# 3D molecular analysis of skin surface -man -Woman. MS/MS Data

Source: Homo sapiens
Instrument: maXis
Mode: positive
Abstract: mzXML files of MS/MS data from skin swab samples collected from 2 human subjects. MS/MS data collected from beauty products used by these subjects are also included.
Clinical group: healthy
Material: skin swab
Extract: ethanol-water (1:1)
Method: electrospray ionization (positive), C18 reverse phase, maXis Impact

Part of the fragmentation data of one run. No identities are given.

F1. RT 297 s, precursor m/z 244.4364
180.096 <100>; 202.103 <87>;
242.279 <82>; 176.106 <80>;
186.983 <80>; 176.037 <79>;
204.239 <77>; 125.099 <71>;
132.958 <71>; 136.856 <71>

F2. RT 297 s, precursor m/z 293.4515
160.132 <100>; 140.108 <86>;
238.996 <53>; 95.912 <52>;
245.025 <48>; 214.918 <46>;
248.268 <46>; 273.210 <46>;
235.130 <45>; 127.073 <43>

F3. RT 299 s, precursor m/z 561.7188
387.198 <100>; 550.815 <92>;
310.105 <87>; 489.291 <82>;
423.033 <77>; 558.378 <77>;
247.069 <75>; 382.974 <73>;
385.259 <73>; 170.995 <72>

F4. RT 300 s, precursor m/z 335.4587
298.173 <100>; 265.997 <97>;
215.049 <94>; 333.198 <90>;
281.220 <82>; 296.869 <82>;
174.058 <79>; 229.105 <79>;
242.983 <76>; 291.987 <76>

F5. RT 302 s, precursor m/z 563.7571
561.339 <100>; 333.006 <91>;
561.284 <90>; 473.235 <87>;
402.244 <84>; 150.969 <82>;
517.148 <82>; 377.210 <78>;
401.225 <78>; 208.854 <73>

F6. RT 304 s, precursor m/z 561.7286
488.997 <100>; 355.219 <82>;
387.241 <78>; 428.131 <72>;
559.262 <72>; 412.097 <68>;
253.290 <65>; 487.098 <65>;
359.067 <63>; 499.768 <63>

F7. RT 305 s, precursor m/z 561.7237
366.174 <100>; 227.127 <86>;
382.160 <82>; 234.109 <77>;
208.969 <75>; 295.226 <75>;
472.164 <75>; 558.387 <75>;
375.415 <71>; 492.659 <71>

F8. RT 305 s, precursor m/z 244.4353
189.004 <100>; 155.141 <98>;
187.108 <67>; 227.877 <37>

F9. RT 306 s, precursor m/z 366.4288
347.171 <100>; 325.120 <95>;
335.942 <90>; 305.087 <83>;
221.122 <79>; 351.250 <67>;
266.088 <66>; 271.926 <66>;
331.193 <64>; 324.994 <59>

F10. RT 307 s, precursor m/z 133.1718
131.061 <100>; 130.078 <50>;
106.059 <49>; 92.024 <48>;
113.967 <44>; 114.105 <44>;
92.007 <43>; 91.982 <42>;
118.049 <40>; 85.032 <35>

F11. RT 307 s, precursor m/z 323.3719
140.037 <100>; 305.209 <39>;
231.096 <37>; 249.253 <36>;
283.265 <36>; 289.176 <33>;
307.186 <28>; 224.052 <28>;
239.128 <28>; 285.281 <27>

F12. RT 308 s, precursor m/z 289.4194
287.068 <100>; 247.760 <82>;
147.994 <77>; 230.253 <69>;
247.066 <61>; 230.114 <60>;
247.886 <60>; 272.093 <60>;
201.061 <58>; 203.997 <58>

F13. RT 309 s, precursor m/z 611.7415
356.888 <100>; 609.320 <98>;
265.138 <92>; 223.130 <87>;
191.110 <81>; 262.978 <77>;
288.902 <74>; 595.378 <71>;
247.009 <69>; 421.312 <69>

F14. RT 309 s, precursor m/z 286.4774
268.259 <100>; 225.149 <51>;
284.194 <49>; 146.124 <48>;
131.003 <46>; 224.937 <43>;
267.191 <42>; 268.185 <42>;
245.000 <41>; 270.271 <41>

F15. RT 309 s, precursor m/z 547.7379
530.352 <100>; 256.980 <97>;
183.104 <86>; 203.018 <86>;
545.333 <86>; 455.940 <84>;
301.170 <79>; 477.147 <77>;
307.151 <75>; 511.337 <74>

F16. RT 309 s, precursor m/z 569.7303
567.830 <100>; 352.212 <97>;
483.263 <93>; 405.244 <91>;
395.230 <88>; 331.168 <86>;
193.118 <85>; 477.938 <83>;
531.346 <83>; 566.342 <81>

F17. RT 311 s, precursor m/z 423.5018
421.263 <100>; 261.226 <65>;
288.922 <63>; 233.151 <62>;
278.139 <58>; 342.111 <54>;
225.146 <53>; 326.003 <52>;
353.229 <52>; 176.150 <49>

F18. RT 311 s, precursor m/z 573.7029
571.319 <100>; 525.939 <81>;
493.959 <77>; 151.069 <65>;
227.130 <65>; 396.976 <62>;
113.924 <59>; 210.000 <59>;
294.949 <58>; 535.330 <57>

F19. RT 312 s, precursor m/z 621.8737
127.118 <100>; 619.357 <97>;
445.676 <84>; 213.108 <80>;
289.017 <74>; 435.196 <74>;
469.955 <74>; 340.916 <72>;
286.853 <69>; 377.198 <69>

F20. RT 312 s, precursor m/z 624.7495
368.222 <100>; 613.526 <91>;
267.808 <83>; 622.411 <83>;
300.673 <81>; 113.098 <75>;
436.213 <74>; 360.188 <71>;
562.221 <70>; 427.242 <67>

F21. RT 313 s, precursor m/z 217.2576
174.987 <100>; 177.001 <76>;
215.087 <64>; 135.007 <63>;
156.948 <63>; 156.988 <56>;
136.840 <55>; 133.928 <53>;
178.972 <53>; 128.987 <52>

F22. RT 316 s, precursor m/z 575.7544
387.232 <100>; 221.069 <62>;
147.141 <44>; 510.972 <44>;
336.175 <42>; 370.221 <41>;
212.153 <41>; 375.176 <40>;
539.314 <39>; 485.321 <38>

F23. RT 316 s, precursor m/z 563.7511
561.341 <100>; 178.006 <82>;
479.330 <80>; 561.287 <76>;
426.942 <75>; 545.330 <72>;
507.293 <70>; 544.655 <69>;
430.964 <68>; 264.160 <66>

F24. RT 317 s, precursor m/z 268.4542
240.126 <100>; 266.247 <84>;
76.088 <73>; 211.206 <73>;
225.155 <71>; 169.116 <70>;
242.747 <70>; 227.085 <68>;
97.100 <63>; 168.130 <54>

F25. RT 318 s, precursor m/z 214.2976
205.141 <100>; 142.981 <57>;
134.052 <55>; 80.935 <44>;
198.115 <44>; 173.101 <43>;
100.993 <38>; 172.959 <34>;
171.085 <31>; 92.870 <17>

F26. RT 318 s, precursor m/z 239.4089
144.044 <100>; 208.026 <81>;
237.154 <79>; 237.108 <73>;
217.950 <70>; 221.027 <70>;
237.132 <70>; 178.990 <68>;
199.038 <68>; 131.001 <67>

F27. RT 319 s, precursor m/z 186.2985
121.044 <100>; 132.898 <86>;
171.107 <78>; 161.973 <76>;
128.110 <71>; 145.923 <71>;
106.951 <70>; 178.068 <65>;
128.962 <64>; 142.119 <62>

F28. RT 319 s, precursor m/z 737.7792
270.884 <100>; 720.396 <88>;
309.121 <87>; 393.316 <87>;
184.918 <79>; 146.033 <74>;
100.989 <70>; 117.016 <70>;
579.280 <70>; 603.338 <70>

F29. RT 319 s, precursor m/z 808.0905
393.306 <100>; 437.194 <50>;
394.310 <44>; 235.796 <31>;
431.163 <30>; 749.543 <28>;
268.968 <27>; 270.275 <26>;
392.391 <26>; 805.296 <26>

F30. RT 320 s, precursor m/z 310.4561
186.089 <100>; 121.060 <94>;
253.173 <85>; 253.138 <83>;
263.207 <83>; 266.121 <83>;
295.225 <83>; 249.140 <72>;
183.102 <66>; 295.253 <64>

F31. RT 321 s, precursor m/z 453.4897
219.071 <100>; 399.660 <86>;
442.230 <75>; 417.251 <74>;
301.204 <73>; 376.090 <71>;
196.952 <64>; 366.224 <64>;
109.097 <60>; 249.973 <58>

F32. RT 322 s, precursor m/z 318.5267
316.320 <100>; 237.982 <80>;
301.290 <75>; 266.279 <70>;
300.291 <68>; 201.934 <67>;
228.006 <67>; 283.283 <64>;
160.134 <59>; 245.991 <59>

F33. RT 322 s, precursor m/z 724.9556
437.197 <100>; 438.189 <35>;
433.371 <25>; 437.140 <25>;
189.190 <24>; 441.167 <24>;
358.012 <22>; 439.200 <22>;
123.042 <21>; 705.415 <21>

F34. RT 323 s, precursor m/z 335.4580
193.118 <100>; 307.064 <92>;
200.999 <80>; 261.889 <80>;
274.959 <80>; 298.696 <80>;
279.022 <75>; 273.006 <71>;
333.147 <70>; 298.180 <68>

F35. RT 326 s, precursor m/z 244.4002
227.200 <100>; 131.875 <52>;
92.937 <49>; 228.194 <46>;
226.212 <45>; 174.977 <44>;
159.031 <42>; 228.216 <42>;
135.003 <41>; 95.088 <36>

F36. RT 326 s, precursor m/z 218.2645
199.988 <100>; 193.121 <89>;
197.095 <76>; 200.120 <66>;
163.073 <63>; 173.082 <63>;
87.010 <60>; 186.980 <44>;
111.122 <32>

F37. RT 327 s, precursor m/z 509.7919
266.207 <100>; 267.206 <25>;
265.154 <16>; 196.960 <12>;
279.128 <12>; 414.240 <12>;
449.792 <11>; 434.199 <11>;
256.211 <10>; 263.155 <10>

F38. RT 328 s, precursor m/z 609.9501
366.291 <100>; 227.123 <42>;
463.233 <39>; 326.973 <37>;
369.260 <37>; 517.233 <37>;
266.195 <35>; 367.298 <33>;
226.949 <32>; 419.712 <32>

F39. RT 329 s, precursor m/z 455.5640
371.201 <100>; 346.233 <94>;
303.092 <91>; 143.005 <89>;
384.228 <87>; 439.259 <87>;
338.942 <85>; 154.136 <81>;
226.012 <81>; 320.946 <81>

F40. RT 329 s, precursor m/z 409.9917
323.228 <100>; 197.080 <91>;
327.178 <91>; 149.131 <87>;
185.096 <87>; 305.215 <83>;
395.272 <83>; 308.285 <78>;
395.300 <78>; 407.240 <78>

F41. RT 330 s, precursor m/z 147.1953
131.958 <100>; 132.070 <76>;
120.107 <64>; 138.118 <64>;
105.955 <55>; 105.971 <46>;
94.872 <45>; 130.008 <42>;
98.974 <41>; 142.140 <41>

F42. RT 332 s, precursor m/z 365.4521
271.109 <100>; 315.994 <87>;
236.095 <76>; 363.187 <74>;
276.075 <68>; 193.079 <66>;
149.056 <58>; 306.009 <53>;
323.146 <53>; 323.032 <52>

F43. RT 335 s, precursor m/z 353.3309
311.126 <100>; 312.128 <60>;
220.182 <34>; 112.914 <31>;
305.157 <29>; 189.086 <25>;
313.133 <25>; 218.171 <24>;
313.173 <22>; 314.123 <22>

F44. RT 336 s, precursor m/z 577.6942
311.123 <100>; 312.130 <18>;
227.133 <12>; 337.103 <11>;
352.145 <11>; 267.157 <10>;
575.315 <10>; 289.159 <9>;
403.172 <9>; 314.119 <9>

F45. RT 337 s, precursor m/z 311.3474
142.937 <100>; 159.114 <18>;
282.944 <17>; 309.135 <16>;
238.900 <14>; 100.081 <13>;
105.035 <13>; 177.881 <13>;
76.951 <13>; 153.852 <13>

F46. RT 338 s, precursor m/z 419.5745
288.149 <100>; 357.068 <89>;
400.858 <87>; 401.256 <82>;
209.959 <78>; 232.965 <76>;
328.324 <76>; 337.124 <76>;
295.283 <71>; 231.858 <67>

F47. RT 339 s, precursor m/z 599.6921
311.125 <100>; 411.209 <66>;
543.244 <56>; 138.022 <55>;
313.121 <55>; 145.049 <52>;
568.313 <52>; 431.071 <51>;
583.361 <51>; 470.175 <50>

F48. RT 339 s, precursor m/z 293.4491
160.132 <100>; 142.126 <32>;
273.214 <29>; 140.120 <17>;
141.108 <14>; 268.958 <14>;
96.082 <13>; 78.943 <13>;
161.136 <13>; 142.067 <13>

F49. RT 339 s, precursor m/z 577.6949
311.125 <100>; 150.127 <44>;
123.044 <35>; 575.323 <32>;
311.161 <31>; 307.182 <30>;
212.156 <27>; 389.267 <25>;
169.178 <24>; 214.865 <24>

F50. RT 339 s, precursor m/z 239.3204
206.831 <100>; 219.076 <96>;
133.937 <74>; 219.020 <51>;
223.016 <44>; 224.066 <21>;
177.944 <9>

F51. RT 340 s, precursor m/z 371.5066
255.228 <100>; 227.124 <62>;
311.124 <55>; 139.912 <35>;
312.144 <33>; 197.782 <30>;
312.119 <25>; 330.194 <24>;
369.253 <24>; 183.967 <23>

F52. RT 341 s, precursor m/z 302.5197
284.291 <100>; 285.301 <33>;
287.304 <32>; 106.086 <31>;
265.212 <31>; 226.216 <30>;
205.150 <29>; 284.771 <28>;
168.971 <27>; 295.311 <27>

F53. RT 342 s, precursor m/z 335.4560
333.187 <100>; 313.210 <98>;
275.157 <89>; 183.112 <87>;
333.133 <83>; 203.795 <78>;
291.138 <78>; 283.774 <72>;
134.963 <65>; 147.088 <65>

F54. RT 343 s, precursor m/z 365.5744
249.154 <100>; 267.124 <98>;
307.183 <96>; 311.118 <94>;
320.982 <91>; 135.003 <85>;
105.029 <76>; 260.985 <76>;
134.059 <74>; 310.199 <72>

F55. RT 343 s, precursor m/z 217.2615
196.127 <100>; 175.005 <95>;
174.081 <65>; 197.002 <60>;
201.148 <58>; 100.991 <56>;
169.132 <54>

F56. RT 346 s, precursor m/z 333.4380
315.195 <100>; 141.092 <58>;
135.003 <55>; 252.199 <55>;
301.214 <51>; 287.089 <45>;
275.150 <37>; 175.149 <36>;
292.086 <35>; 307.162 <35>

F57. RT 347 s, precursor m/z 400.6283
316.164 <100>; 235.151 <95>;
281.283 <93>; 179.147 <91>;
281.248 <89>; 358.152 <89>;
282.276 <80>; 211.114 <73>;
311.182 <71>; 218.950 <67>

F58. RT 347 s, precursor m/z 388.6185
269.246 <100>; 299.887 <53>;
326.938 <50>; 110.908 <44>;
328.234 <43>; 386.267 <41>;
149.022 <37>; 169.192 <36>;
386.165 <35>; 350.229 <33>

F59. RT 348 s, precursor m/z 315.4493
296.293 <100>; 223.076 <49>;
203.061 <48>; 234.270 <48>;
227.148 <47>; 221.078 <46>;
288.169 <46>; 169.135 <41>;
266.284 <40>; 139.114 <35>

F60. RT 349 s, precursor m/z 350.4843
140.037 <100>; 142.126 <21>;
152.079 <21>; 286.964 <21>;
252.079 <20>; 273.164 <19>;
269.278 <18>; 105.064 <17>;
314.761 <17>; 269.138 <16>

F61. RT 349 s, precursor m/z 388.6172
269.246 <100>; 168.979 <57>;
287.706 <50>; 298.070 <45>;
332.034 <44>; 291.267 <43>;
257.069 <42>; 198.054 <39>;
239.085 <36>; 269.030 <36>

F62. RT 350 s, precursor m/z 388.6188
269.248 <100>; 348.173 <70>;
127.127 <67>; 249.819 <66>;
363.955 <65>; 270.249 <60>;
299.050 <59>; 386.052 <59>;
371.823 <57>; 386.323 <52>

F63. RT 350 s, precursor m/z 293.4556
160.135 <100>; 275.154 <46>;
234.962 <44>; 254.143 <41>;
271.234 <41>; 97.089 <38>;
259.223 <38>; 211.959 <37>;
236.003 <36>; 274.214 <36>

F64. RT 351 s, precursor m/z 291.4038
160.133 <100>; 289.159 <65>;
273.215 <64>; 289.105 <45>;
197.053 <44>; 243.017 <37>;
157.055 <35>; 289.202 <33>;
134.105 <32>; 163.109 <32>

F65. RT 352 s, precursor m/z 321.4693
144.970 <100>; 305.181 <90>;
319.189 <85>; 261.134 <81>;
230.939 <76>; 198.959 <75>;
277.207 <71>; 163.979 <63>;
225.152 <61>; 225.018 <59>

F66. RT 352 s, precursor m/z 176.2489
158.114 <100>; 160.114 <54>;
146.098 <53>; 160.097 <47>;
174.107 <45>; 158.004 <41>;
137.017 <32>

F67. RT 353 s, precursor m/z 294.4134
160.131 <100>; 158.958 <26>;
101.897 <24>; 258.935 <24>;
246.041 <23>; 165.046 <22>;
128.985 <20>; 161.136 <20>;
272.015 <20>; 139.109 <19>

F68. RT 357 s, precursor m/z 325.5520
281.293 <100>; 285.279 <59>;
267.264 <55>; 293.056 <55>;
197.128 <54>; 95.082 <53>;
225.212 <52>; 233.193 <51>;
227.139 <49>; 135.000 <48>

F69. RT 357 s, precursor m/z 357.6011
296.292 <100>; 335.137 <34>;
225.077 <31>; 193.198 <29>;
165.160 <28>; 298.297 <27>;
342.174 <27>; 355.304 <27>;
355.192 <26>; 269.246 <26>

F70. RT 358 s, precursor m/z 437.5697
251.167 <100>; 435.405 <95>;
407.129 <81>; 191.102 <77>;
266.098 <76>; 378.865 <74>;
394.273 <73>; 173.072 <71>;
235.194 <69>; 93.112 <66>

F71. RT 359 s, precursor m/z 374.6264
253.214 <100>; 133.102 <34>;
254.219 <32>; 247.063 <32>;
349.135 <32>; 247.128 <30>;
333.169 <26>; 372.894 <25>;
359.248 <24>; 335.165 <23>

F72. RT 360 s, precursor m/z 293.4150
160.132 <100>; 161.139 <62>;
291.199 <43>; 229.155 <38>;
209.081 <36>; 273.216 <33>;
152.113 <30>; 172.139 <29>;
143.127 <27>; 291.124 <27>

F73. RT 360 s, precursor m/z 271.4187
134.998 <100>; 126.952 <58>;
135.111 <56>; 142.012 <46>;
180.997 <46>; 231.090 <44>;
158.961 <40>; 269.134 <40>;
233.148 <39>; 233.227 <39>

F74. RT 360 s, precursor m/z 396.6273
355.151 <100>; 296.292 <71>;
376.901 <30>; 191.141 <29>;
356.147 <29>; 309.181 <23>;
285.268 <22>; 394.265 <21>;
297.293 <20>; 147.136 <20>

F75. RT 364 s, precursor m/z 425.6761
322.310 <100>; 323.317 <23>;
280.859 <7>; 336.183 <7>;
111.118 <6>; 186.197 <6>;
335.264 <6>; 247.241 <6>;
168.842 <6>; 223.130 <6>

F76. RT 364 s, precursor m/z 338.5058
144.114 <100>; 219.967 <92>;
270.075 <88>; 328.252 <83>;
251.239 <78>; 97.065 <71>;
291.012 <64>; 278.992 <61>;
322.306 <61>; 259.179 <59>

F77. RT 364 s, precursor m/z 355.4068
296.290 <100>; 296.331 <78>;
107.082 <66>; 295.199 <59>;
263.243 <57>; 299.163 <54>;
315.178 <54>; 353.251 <53>;
225.170 <52>; 331.200 <51>

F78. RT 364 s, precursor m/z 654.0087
338.263 <100>; 339.263 <22>;
355.156 <21>; 651.412 <20>;
287.173 <15>; 337.198 <15>;
581.666 <14>; 521.214 <14>;
229.137 <13>; 633.291 <13>

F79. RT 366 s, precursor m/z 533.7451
447.356 <100>; 323.140 <80>;
515.395 <74>; 473.183 <70>;
338.273 <68>; 387.680 <67>;
225.158 <65>; 415.205 <65>;
494.273 <62>; 496.842 <61>

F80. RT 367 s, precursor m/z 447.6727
445.311 <100>; 381.307 <66>;
445.270 <64>; 165.023 <62>;
227.052 <62>; 263.159 <59>;
241.194 <58>; 245.096 <58>;
410.089 <55>; 154.198 <54>

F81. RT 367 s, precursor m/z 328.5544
310.309 <100>; 286.284 <75>;
289.152 <54>; 109.103 <50>;
135.003 <39>; 201.047 <35>;
267.977 <34>; 130.076 <34>;
286.169 <30>; 236.991 <27>

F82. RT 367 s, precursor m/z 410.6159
392.371 <100>; 290.276 <84>;
364.167 <84>; 244.020 <75>;
388.762 <73>; 351.257 <72>;
271.152 <66>; 245.131 <64>;
233.045 <61>; 295.277 <61>

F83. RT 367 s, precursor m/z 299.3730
276.115 <100>; 174.160 <93>;
115.882 <81>; 111.118 <74>;
194.917 <74>; 258.123 <72>;
257.245 <71>; 147.839 <36>;
296.876 <33>; 198.135 <24>

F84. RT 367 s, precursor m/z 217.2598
215.087 <100>; 125.063 <58>;
183.166 <47>; 196.088 <44>;
131.006 <43>; 215.046 <40>;
161.983 <26>; 124.082 <14>

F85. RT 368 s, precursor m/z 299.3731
193.987 <100>; 249.065 <86>;
197.151 <81>; 222.230 <79>;
257.277 <79>; 276.086 <75>;
249.137 <73>; 271.169 <68>;
299.370 <68>; 230.954 <67>

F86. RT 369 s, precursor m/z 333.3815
194.154 <100>; 331.112 <94>;
127.145 <79>; 331.183 <78>;
243.290 <73>; 187.198 <71>;
119.081 <67>; 313.175 <65>;
258.865 <56>; 291.210 <52>

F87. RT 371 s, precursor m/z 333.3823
212.234 <100>; 271.972 <100>;
292.113 <100>; 240.272 <86>;
104.065 <80>; 103.049 <76>;
313.263 <76>; 191.056 <75>;
285.171 <71>; 212.893 <64>

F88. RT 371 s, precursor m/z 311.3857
161.094 <100>; 135.044 <61>;
309.226 <31>; 161.118 <29>;
243.902 <29>; 192.138 <28>;
223.124 <28>; 142.133 <27>;
140.938 <24>; 227.979 <24>

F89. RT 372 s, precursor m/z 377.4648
297.238 <100>; 298.245 <20>;
299.253 <6>; 355.168 <6>;
343.238 <5>; 247.106 <5>;
273.227 <5>; 375.213 <4>;
237.215 <4>; 137.845 <4>

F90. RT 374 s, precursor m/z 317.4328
315.227 <100>; 267.873 <38>;
161.130 <31>; 237.973 <30>;
299.157 <24>; 143.120 <20>;
292.927 <13>

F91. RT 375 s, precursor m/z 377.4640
297.238 <100>; 298.244 <29>;
206.072 <16>; 261.175 <16>;
375.219 <14>; 129.050 <13>;
317.088 <13>; 325.078 <13>;
349.243 <13>; 194.071 <13>

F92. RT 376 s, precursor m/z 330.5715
328.310 <100>; 250.175 <96>;
290.141 <91>; 119.085 <86>;
213.966 <86>; 228.205 <80>;
248.902 <73>; 104.047 <71>;
294.209 <71>; 203.804 <70>

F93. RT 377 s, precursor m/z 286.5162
268.297 <100>; 226.216 <95>;
205.099 <68>; 284.294 <63>;
211.204 <58>; 104.984 <54>;
144.099 <48>; 215.201 <46>;
284.827 <45>; 106.096 <37>

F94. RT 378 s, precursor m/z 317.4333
315.226 <100>; 271.086 <40>;
194.073 <35>; 134.998 <33>;
289.047 <32>; 184.069 <30>;
313.192 <26>; 228.147 <26>;
225.908 <24>; 315.110 <21>

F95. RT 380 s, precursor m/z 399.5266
319.283 <100>; 320.286 <45>;
151.098 <32>; 283.267 <13>;
321.290 <11>; 133.082 <9>;
257.250 <9>; 213.222 <7>;
233.783 <7>; 314.271 <6>

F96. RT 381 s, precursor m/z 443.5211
142.939 <100>; 297.240 <54>;
278.873 <50>; 402.678 <49>;
117.055 <48>; 441.255 <48>;
160.954 <46>; 324.121 <44>;
144.932 <41>; 269.188 <41>

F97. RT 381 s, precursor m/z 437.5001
285.064 <100>; 223.134 <98>;
369.166 <95>; 243.153 <93>;
300.949 <89>; 419.250 <84>;
225.154 <82>; 321.194 <73>;
357.219 <73>; 425.017 <71>

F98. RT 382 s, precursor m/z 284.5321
173.083 <100>; 107.089 <91>;
160.969 <64>; 206.191 <64>;
243.182 <64>; 281.961 <64>;
179.787 <59>; 158.848 <58>;
137.094 <56>; 212.165 <55>

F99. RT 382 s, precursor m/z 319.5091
139.953 <100>; 312.904 <92>;
133.086 <89>; 263.243 <84>;
263.205 <79>; 277.721 <76>;
317.211 <74>; 317.120 <32>;
206.094 <13>

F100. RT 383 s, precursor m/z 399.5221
319.283 <100>; 283.261 <30>;
280.963 <16>; 372.242 <14>;
393.172 <13>; 217.126 <13>;
152.098 <12>; 167.099 <12>;
397.290 <12>; 281.257 <12>

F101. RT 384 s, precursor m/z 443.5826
363.308 <100>; 364.313 <20>;
195.123 <13>; 257.242 <9>;
177.117 <6>; 345.705 <5>;
365.311 <5>; 213.219 <5>;
258.123 <5>; 381.170 <5>

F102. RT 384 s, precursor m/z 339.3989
279.225 <100>; 277.854 <95>;
121.994 <89>; 299.160 <84>;
310.242 <82>; 142.938 <76>;
245.227 <75>; 274.060 <73>;
121.097 <71>; 296.212 <64>

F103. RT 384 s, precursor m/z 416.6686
297.273 <100>; 369.157 <72>;
333.139 <59>; 324.669 <44>;
374.164 <41>; 414.349 <41>;
414.395 <41>; 226.210 <40>;
408.222 <40>; 214.149 <38>

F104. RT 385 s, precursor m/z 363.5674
239.119 <100>; 182.035 <98>;
361.144 <89>; 133.089 <87>;
301.135 <77>; 145.949 <72>;
361.235 <72>; 361.280 <72>;
195.128 <66>; 356.197 <55>

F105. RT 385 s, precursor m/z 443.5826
363.308 <100>; 195.121 <34>;
364.313 <21>; 363.151 <19>;
401.125 <15>; 408.262 <15>;
268.235 <14>; 339.163 <14>;
394.222 <14>; 133.086 <11>

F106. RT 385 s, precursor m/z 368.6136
327.197 <100>; 182.094 <77>;
192.825 <75>; 157.118 <73>;
185.026 <69>; 227.076 <62>;
332.077 <60>; 279.045 <58>;
283.265 <56>; 366.308 <56>

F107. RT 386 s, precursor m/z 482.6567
300.362 <100>; 164.132 <91>;
101.047 <90>; 157.959 <90>;
425.185 <84>; 225.143 <83>;
343.316 <83>; 124.079 <79>;
439.056 <78>; 463.131 <78>

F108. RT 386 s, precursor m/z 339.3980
301.139 <100>; 142.936 <57>;
301.892 <47>; 337.099 <42>;
303.761 <41>; 282.155 <40>;
161.093 <39>; 302.148 <38>;
183.142 <36>; 242.940 <34>

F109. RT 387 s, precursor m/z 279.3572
149.023 <100>; 130.997 <35>;
277.217 <29>; 119.111 <27>;
147.083 <27>; 208.116 <26>;
195.178 <24>; 121.028 <23>;
219.209 <22>; 233.066 <22>

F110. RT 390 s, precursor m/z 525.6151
225.151 <100>; 289.200 <68>;
200.041 <65>; 260.834 <65>;
445.300 <60>; 518.289 <60>;
331.215 <58>; 383.254 <56>;
156.988 <55>; 371.912 <55>

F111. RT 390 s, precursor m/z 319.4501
317.209 <100>; 247.116 <86>;
245.078 <64>; 317.109 <64>;
274.963 <61>; 297.888 <56>;
301.087 <46>; 158.931 <43>

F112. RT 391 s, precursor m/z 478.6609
434.256 <100>; 405.224 <52>;
435.263 <44>; 223.802 <27>;
408.253 <26>; 136.045 <24>;
380.214 <23>; 282.101 <22>;
276.168 <22>; 391.208 <22>

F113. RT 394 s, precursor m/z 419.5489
417.378 <100>; 298.280 <29>;
208.096 <27>; 352.153 <25>;
417.239 <24>; 284.275 <23>;
325.185 <23>; 177.089 <22>;
283.326 <22>; 353.312 <21>

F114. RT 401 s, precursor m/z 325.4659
285.275 <100>; 323.193 <73>;
111.080 <68>; 237.047 <65>;
223.201 <63>; 283.152 <56>;
267.274 <52>; 323.265 <42>;
234.883 <40>; 219.009 <38>

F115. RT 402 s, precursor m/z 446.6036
406.695 <100>; 444.386 <95>;
376.978 <91>; 226.947 <89>;
317.099 <85>; 224.109 <82>;
335.228 <82>; 309.902 <80>;
388.143 <80>; 412.308 <78>

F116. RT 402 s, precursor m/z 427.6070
309.280 <100>; 267.265 <95>;
109.030 <90>; 425.269 <90>;
424.766 <84>; 367.131 <82>;
420.766 <82>; 285.268 <79>;
384.986 <79>; 425.764 <79>

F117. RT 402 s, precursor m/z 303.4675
285.242 <100>; 301.125 <98>;
103.077 <95>; 77.031 <93>;
211.201 <88>; 217.185 <88>;
301.170 <77>; 190.100 <74>;
265.138 <56>; 189.108 <54>

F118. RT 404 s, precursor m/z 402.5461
283.265 <100>; 124.097 <76>;
284.214 <61>; 238.215 <59>;
264.957 <56>; 319.193 <56>;
130.997 <54>; 226.124 <53>;
400.305 <53>; 361.697 <52>
